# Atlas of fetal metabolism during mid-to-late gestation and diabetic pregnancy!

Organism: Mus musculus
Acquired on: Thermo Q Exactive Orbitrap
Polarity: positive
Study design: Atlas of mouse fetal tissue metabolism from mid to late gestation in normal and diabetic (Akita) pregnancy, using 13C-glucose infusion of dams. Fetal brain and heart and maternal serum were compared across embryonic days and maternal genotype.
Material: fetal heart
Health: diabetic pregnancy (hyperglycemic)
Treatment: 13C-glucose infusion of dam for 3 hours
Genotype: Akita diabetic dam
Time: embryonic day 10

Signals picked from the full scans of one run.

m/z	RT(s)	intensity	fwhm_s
236.081	21	5.1e3	65
241.086	28	5.2e3	61
122.007	28	4.2e3	31
538.013	45	4.9e3	24
194.998	45	4.5e3	55
399.213	45	4.2e3	55
212.064	48	4.1e4	34
212.053	48	1.8e4	71
212.078	48	1.2e4	44
171.121	48	6.3e3	47
190.958	48	5.3e3	55
128.071	48	4.3e3	61
239.129	48	4.1e3	41
154.990	55	3.3e4	20
212.049	58	8.9e3	21
91.055	58	4.3e3	20
213.132	58	4.3e3	61
212.069	62	8.1e3	65
243.138	62	5.1e3	51
258.206	62	4.6e3	37
149.117	62	4.4e3	44
320.170	62	4.1e3	24
262.124	65	5.6e3	37
174.149	65	4.5e3	20
309.181	65	4.3e3	41
370.186	65	4.2e3	41
212.138	69	1.9e4	34
212.119	69	1.1e4	24
234.117	69	5.4e3	37
234.065	69	5.4e3	41
315.253	69	4.6e3	41
215.139	69	4.1e3	47
179.107	69	4.1e3	34
435.040	69	4.0e3	37
210.073	69	4.0e3	27
213.148	72	4.9e3	51
312.144	72	4.0e3	44
509.280	82	2.8e5	20
521.992	85	2.7e5	12
425.775	88	3.0e5	11
464.285	88	3.0e5	14
72.044	93	2.8e5	33
532.385	93	2.8e5	19
341.305	93	2.8e5	25
688.521	93	2.7e5	22
408.369	93	2.7e5	25
518.311	93	2.7e5	14
521.658	93	2.5e5	23
293.210	98	2.4e5	19
772.575	98	2.4e5	14
274.201	101	2.6e5	14
254.248	101	2.6e5	28
71.085	104	2.9e5	19
274.084	107	3.0e5	14
197.154	107	3.0e5	19
195.138	107	2.9e5	22
280.176	107	2.6e5	22
336.202	107	2.5e5	17
216.196	109	2.7e5	17
186.113	115	2.7e5	14
167.107	115	2.4e5	17
292.212	115	2.3e5	17
187.097	115	2.1e5	26
223.154	115	2.0e5	42
140.107	118	3.0e5	11
318.191	118	2.9e5	17
121.101	118	2.7e5	14
230.140	118	2.7e5	21
216.176	120	1.7e5	24
425.157	123	2.1e5	21
279.159	123	1.4e5	43
145.122	123	1.1e5	21
441.152	126	3.0e5	32
313.321	126	1.8e5	28
455.334	126	1.7e5	28
229.168	126	1.5e5	24
217.155	126	1.4e5	28
162.113	129	2.0e5	56
282.314	129	1.8e5	22
156.102	129	1.6e5	33
174.055	129	1.2e5	31
173.129	133	2.9e5	28
385.343	133	2.5e5	31
342.312	133	1.9e5	31
323.110	133	1.6e5	40
100.076	133	1.5e5	31
359.316	133	1.5e5	31
197.081	133	1.2e5	19
144.102	133	9.4e4	37
127.112	133	7.8e4	19
307.115	136	1.1e5	37
147.055	136	1.0e5	22
190.108	139	2.8e5	233
296.099	139	2.6e5	37
272.295	139	2.4e5	37
192.069	139	2.1e5	46
332.331	139	2.1e5	34
161.071	139	1.2e5	25
282.156	139	1.0e5	16
282.344	142	7.9e4	16
192.090	142	7.2e4	19
152.071	142	7.0e4	50
207.123	142	6.2e4	31
155.082	142	5.4e4	47
136.022	142	5.2e4	73
203.139	142	5.0e4	40
178.061	145	9.4e4	46
171.121	145	8.4e4	46
212.084	145	5.4e4	25
245.100	148	2.5e5	47
261.121	148	4.3e4	171
193.108	151	8.6e4	40
141.077	151	7.4e4	22
404.327	151	4.5e4	16
130.087	154	2.7e5	79
210.134	154	2.0e5	40
170.093	154	5.0e4	38
167.093	154	3.9e4	31
270.155	154	2.7e4	41
97.040	157	5.7e4	22
149.081	157	5.6e4	37
154.050	157	4.8e4	73
161.092	157	4.4e4	34
403.216	157	3.4e4	16
261.189	157	2.9e4	12
202.190	157	2.9e4	19
148.097	161	4.5e4	31
205.061	161	3.3e4	51
191.111	161	2.9e4	54
159.077	161	2.3e4	44
166.108	164	1.4e5	44
250.094	164	8.1e4	34
209.102	164	4.2e4	66
591.364	164	3.7e4	19
244.998	164	3.4e4	28
262.024	167	1.3e5	44
188.092	167	1.2e5	60
380.087	167	1.1e5	56
189.132	167	9.4e4	59
197.058	167	8.1e4	31
185.098	167	5.5e4	44
204.069	167	5.0e4	63
237.134	167	4.8e4	44
807.573	167	3.0e4	18
232.118	167	2.9e4	57
229.119	167	2.4e4	38
156.066	167	2.2e4	102
175.051	170	2.9e5	50
138.055	170	9.8e4	69
282.295	170	8.2e4	15
212.106	170	5.3e4	35
252.109	170	5.1e4	41
228.269	170	4.6e4	41
210.080	170	4.2e4	41
147.077	170	3.1e4	32
280.280	170	3.0e4	15
245.150	170	2.9e4	152
148.133	173	1.2e5	38
176.092	173	7.3e4	86
212.063	173	7.0e4	25
214.107	173	6.9e4	60
196.118	173	6.2e4	44
127.056	173	3.3e4	35
148.062	173	3.3e4	25
183.040	173	2.3e4	32
191.045	173	2.1e4	41
121.040	176	1.4e5	41
158.081	176	7.6e4	108
85.066	176	5.7e4	38
233.150	176	3.6e4	47
113.060	176	3.3e4	89
117.103	176	2.3e4	32
168.066	179	1.1e5	38
240.102	179	7.8e4	44
163.050	179	7.6e4	44
150.055	179	2.4e4	25
113.071	179	2.3e4	45
124.040	182	2.2e5	54
168.102	182	8.6e4	44
286.104	182	3.3e4	35
269.161	182	2.2e4	35
118.062	182	2.1e4	19
145.097	182	2.1e4	45
173.081	182	1.9e4	55
270.279	182	1.6e4	23
232.143	182	1.5e4	29
164.092	186	3.9e4	42
164.046	186	3.4e4	42
151.062	186	2.7e4	41
146.027	186	2.4e4	48
221.016	186	2.2e4	39
154.061	186	2.2e4	51
140.034	189	2.5e5	35
212.059	189	5.5e4	57
283.104	189	3.9e4	45
187.058	189	2.4e4	45
137.081	189	1.9e4	32
213.160	189	1.7e4	55
174.113	192	2.2e5	60
134.081	192	1.8e5	35
